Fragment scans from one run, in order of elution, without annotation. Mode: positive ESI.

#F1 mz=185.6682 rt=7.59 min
m/e	I(rel)
62.929	62
64.926	32
67.053	38
69.069	35
70.065	25
71.049	20
71.085	48
73.028	29
77.038	28
79.054	22
81.069	38
83.085	31
87.044	23
89.059	100
93.069	20
95.085	43
109.101	23
133.087	29

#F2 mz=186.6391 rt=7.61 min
m/e	I(rel)
62.922	62
64.920	28
67.047	42
69.063	38
70.058	21
71.042	22
71.078	38
73.021	28
77.030	23
81.061	39
83.076	25
85.092	25
87.034	21
89.050	100
91.045	25
95.075	37
109.089	21
133.073	24

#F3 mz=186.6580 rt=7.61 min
m/e	I(rel)
62.928	61
64.926	28
67.054	25
69.070	33
70.065	19
71.048	18
71.085	43
73.028	19
77.038	25
81.070	27
83.085	25
85.101	17
87.043	20
89.059	100
91.054	20
95.085	36
109.100	22
133.086	19

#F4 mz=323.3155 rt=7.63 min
m/e	I(rel)
62.929	71
64.927	29
67.054	42
69.069	38
70.065	27
71.049	20
71.085	43
73.028	23
77.038	24
79.054	20
81.069	31
83.085	32
85.101	23
87.043	23
89.059	100
93.069	19
95.085	35
109.100	24

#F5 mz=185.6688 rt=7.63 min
m/e	I(rel)
60.044	19
62.929	71
64.927	21
67.054	38
69.069	36
71.085	35
73.028	26
77.038	29
79.054	21
81.069	41
83.085	29
85.100	23
87.044	20
89.059	100
91.054	31
95.085	42
109.100	24
133.085	27

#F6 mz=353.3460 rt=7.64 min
m/e	I(rel)
62.929	80
64.927	28
67.054	40
69.069	37
70.065	30
71.049	22
71.085	40
73.028	27
79.054	24
81.069	37
83.085	25
87.044	27
89.059	100
91.054	30
93.070	21
95.085	38
109.100	27
133.086	27

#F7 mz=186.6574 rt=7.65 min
m/e	I(rel)
62.929	77
64.927	28
67.054	43
69.070	45
70.065	26
71.085	50
73.028	21
77.038	27
81.069	39
83.085	31
85.101	23
87.043	32
89.059	100
91.053	24
95.085	40
97.100	24
109.100	29
133.086	28

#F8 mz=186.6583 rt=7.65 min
m/e	I(rel)
62.929	73
64.927	33
67.054	36
69.069	46
70.065	29
71.049	20
71.085	55
77.038	24
79.054	19
81.070	49
83.085	30
85.101	25
87.044	29
89.059	100
91.053	27
95.085	37
109.100	29
133.086	27

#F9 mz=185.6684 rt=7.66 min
m/e	I(rel)
62.929	62
64.927	24
67.054	43
69.069	39
71.049	21
71.085	42
73.028	23
77.038	22
79.054	25
81.070	37
83.085	28
85.100	26
87.044	25
89.059	100
91.054	29
93.069	23
95.085	39
109.100	22

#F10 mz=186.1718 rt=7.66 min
m/e	I(rel)
62.929	69
64.927	35
67.054	46
69.069	43
70.066	27
71.049	25
71.086	38
73.028	26
77.038	24
81.069	39
83.085	25
87.044	26
89.060	100
91.054	30
95.085	52
109.101	28
133.087	27
184.073	23

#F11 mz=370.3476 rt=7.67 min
m/e	I(rel)
62.929	86
64.927	34
67.054	45
69.070	44
70.065	31
71.049	30
71.085	51
79.054	26
81.069	48
83.085	29
85.101	23
87.043	27
89.059	100
91.054	31
93.069	25
95.085	51
109.100	32
133.085	23

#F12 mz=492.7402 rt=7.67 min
m/e	I(rel)
62.929	62
64.927	29
67.053	44
69.069	40
70.065	29
71.049	23
71.085	39
73.028	24
79.054	21
81.069	36
83.085	25
85.101	22
87.044	22
89.059	100
91.054	26
93.069	22
95.085	45
133.086	29

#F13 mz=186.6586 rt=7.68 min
m/e	I(rel)
62.929	78
64.927	28
67.053	49
69.069	49
70.065	26
71.049	29
71.085	45
73.028	22
77.038	21
81.069	49
83.085	27
87.044	24
89.059	100
91.054	30
93.069	23
95.085	46
109.100	25
133.085	27

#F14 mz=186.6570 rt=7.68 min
m/e	I(rel)
62.928	61
64.926	32
67.054	43
69.069	40
70.065	24
71.049	28
71.085	41
77.038	19
79.054	22
81.069	37
83.085	28
85.100	21
89.059	100
91.053	27
93.069	22
95.085	40
109.101	22
133.086	27

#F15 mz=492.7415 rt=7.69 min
m/e	I(rel)
62.929	78
64.927	30
67.054	50
69.069	43
70.065	29
71.048	31
71.085	48
73.028	35
77.038	31
81.069	44
83.085	34
89.059	100
91.054	27
93.069	30
95.085	46
109.100	29
133.087	28
197.079	29

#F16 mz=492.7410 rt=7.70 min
m/e	I(rel)
62.929	64
64.927	26
67.054	40
69.069	37
70.065	22
71.049	30
71.085	60
77.038	25
79.053	24
81.069	50
83.085	29
89.059	100
91.053	29
93.069	24
95.085	38
109.100	28
133.085	23
197.080	28

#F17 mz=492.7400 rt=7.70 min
m/e	I(rel)
62.928	70
64.927	35
67.054	42
69.070	43
70.064	26
71.049	31
71.085	45
73.028	28
77.038	28
81.069	42
83.085	30
87.043	27
89.059	100
91.054	30
95.085	38
109.101	31
133.086	23
197.080	22

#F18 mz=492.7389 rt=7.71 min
m/e	I(rel)
62.929	64
64.926	27
67.054	33
69.070	44
70.065	23
71.049	32
71.085	41
77.038	24
79.054	22
81.069	38
83.085	30
87.044	22
89.059	100
91.054	23
95.085	30
109.100	22
133.085	20
197.080	22

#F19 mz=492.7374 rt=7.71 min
m/e	I(rel)
62.929	69
64.927	28
67.054	38
69.069	33
70.066	24
71.049	29
71.085	49
77.038	25
81.069	40
83.086	31
87.044	24
89.059	100
91.054	27
95.085	44
109.101	31
133.085	24
184.072	20
197.081	22

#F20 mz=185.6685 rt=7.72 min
m/e	I(rel)
62.929	64
64.927	25
67.054	38
69.069	33
70.065	25
71.048	24
71.085	44
73.028	18
77.038	23
79.053	21
81.070	37
83.085	27
87.043	23
89.059	100
91.053	23
95.085	39
109.100	20
133.085	22

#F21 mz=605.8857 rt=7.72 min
m/e	I(rel)
62.929	87
64.927	39
67.054	62
69.070	48
71.049	35
71.085	48
73.027	26
79.054	28
81.069	45
83.085	40
85.100	27
87.044	33
89.059	100
91.054	29
93.069	27
95.085	46
109.100	36
133.086	31

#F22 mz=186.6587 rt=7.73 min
m/e	I(rel)
62.929	74
64.926	29
67.054	35
69.070	44
70.065	23
71.049	28
71.085	42
73.028	28
77.039	30
79.053	24
81.069	39
83.085	33
87.043	24
89.059	100
91.054	24
93.070	21
95.085	45
109.100	27

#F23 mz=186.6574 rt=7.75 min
m/e	I(rel)
62.929	80
64.927	31
67.054	45
69.070	42
70.065	25
71.049	25
71.085	51
73.028	25
77.038	24
79.053	22
81.069	36
83.085	26
87.044	23
89.059	100
91.054	27
95.085	38
109.100	27
133.085	23

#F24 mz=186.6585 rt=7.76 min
m/e	I(rel)
60.080	20
62.929	60
64.927	32
67.053	39
69.069	37
70.065	25
71.049	22
71.085	35
73.028	24
77.038	26
81.069	25
83.085	22
85.100	20
87.044	24
89.059	100
91.053	20
95.085	40
109.100	25

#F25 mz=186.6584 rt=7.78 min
m/e	I(rel)
62.928	78
64.926	33
67.054	35
69.069	42
70.066	25
71.048	23
71.085	46
77.038	24
79.054	23
81.069	45
83.085	37
89.059	100
91.053	24
93.069	25
95.085	41
97.100	23
109.100	24
133.086	23

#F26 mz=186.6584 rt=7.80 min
m/e	I(rel)
62.929	66
64.926	37
67.054	39
69.070	43
70.065	29
71.049	21
71.085	44
73.028	22
77.038	25
81.070	40
83.085	31
85.101	23
87.044	29
89.059	100
91.054	27
95.085	42
109.100	28
133.087	26

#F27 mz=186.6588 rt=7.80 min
m/e	I(rel)
62.928	69
64.927	34
67.054	37
69.070	40
70.065	23
71.049	22
71.085	44
73.028	23
77.038	21
79.054	23
81.069	39
83.085	24
87.044	19
89.059	100
91.054	26
93.069	25
95.085	40
109.100	25

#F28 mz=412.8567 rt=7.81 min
m/e	I(rel)
60.080	23
62.929	61
64.927	30
67.054	43
69.069	38
71.049	23
71.085	40
73.028	22
77.038	26
79.054	22
81.069	35
83.085	32
87.043	24
89.059	100
91.054	27
93.070	22
95.085	36
109.100	28

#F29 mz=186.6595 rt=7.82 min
m/e	I(rel)
62.928	65
64.927	36
67.054	41
69.070	40
70.065	28
71.049	32
71.085	38
73.028	22
77.038	24
79.054	22
81.069	44
83.085	32
87.044	23
89.059	100
91.054	29
95.085	43
109.100	23
133.086	26

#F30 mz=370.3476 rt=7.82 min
m/e	I(rel)
62.928	68
64.927	29
67.054	39
69.070	40
70.065	23
71.085	39
73.028	23
77.038	22
79.054	19
81.069	36
83.085	25
85.101	19
87.043	25
89.059	100
91.054	24
95.085	37
109.100	25
133.086	22

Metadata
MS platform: 6540 Q-TOF LC/MS
Study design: Each run is a single purified toxin, so there are no biological comparison groups.
Preparation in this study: Purified toxin standards analysed by reverse-phase LC-MS/MS on an Agilent 6540 Q-TOF.
Run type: standard
Material: azaspiracid AZA-6
Data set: MetaboLights MTBLS599 - GNPS Marine toxins spectral database for dereplication purpose
Keywords: GNPS Metabolomics MetaboLights
